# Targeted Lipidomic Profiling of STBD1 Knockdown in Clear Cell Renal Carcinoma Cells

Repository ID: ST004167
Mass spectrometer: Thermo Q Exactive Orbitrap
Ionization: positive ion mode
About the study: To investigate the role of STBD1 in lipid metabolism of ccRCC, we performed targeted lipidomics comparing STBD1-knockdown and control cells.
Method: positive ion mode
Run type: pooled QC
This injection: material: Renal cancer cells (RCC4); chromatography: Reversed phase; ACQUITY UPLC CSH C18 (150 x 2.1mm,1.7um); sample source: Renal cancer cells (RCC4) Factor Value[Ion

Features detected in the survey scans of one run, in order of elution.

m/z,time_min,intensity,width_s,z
370.332,2.01,1.2e5,9,-
672.050,2.01,1.2e5,8,-
1374.724,2.01,9.4e4,6,-
582.377,2.01,8.4e4,11,-
653.291,2.01,8.3e4,8,-
296.331,2.01,6.9e4,9,-
636.343,2.01,6.3e4,9,-
360.362,2.01,6.2e4,6,-
779.246,2.01,6.1e4,9,-
795.261,2.01,5.5e4,8,-
525.166,2.01,5.2e4,8,-
972.482,2.01,5.1e4,6,-
718.039,2.01,4.6e4,8,-
298.246,2.01,4.2e4,14,-
277.216,2.01,3.7e4,14,-
727.274,2.03,1.7e5,9,-
678.332,2.03,1.5e5,9,1
319.284,2.03,1.3e5,9,-
673.094,2.03,7.3e4,8,-
1110.344,2.03,6.1e4,14,-
396.359,2.03,4.8e4,9,-
527.317,2.03,4.8e4,9,-
668.378,2.03,4.6e4,8,-
335.295,2.03,3.6e4,13,-
348.326,2.06,2.3e5,10,1
665.500,2.06,1.0e5,14,2
717.246,2.06,5.4e4,9,-
543.398,2.06,5.0e4,6,2
482.361,2.08,8.2e5,10,1
328.321,2.08,4.9e5,6,1
502.374,2.08,2.0e5,10,1
692.416,2.08,1.3e5,10,1
510.356,2.08,1.3e5,11,1
675.388,2.08,7.9e4,14,-
496.421,2.08,7.7e4,14,-
566.382,2.08,7.3e4,10,-
404.316,2.08,6.4e4,8,-
521.385,2.08,6.3e4,10,-
504.343,2.08,6.0e4,8,-
659.513,2.08,5.6e4,13,-
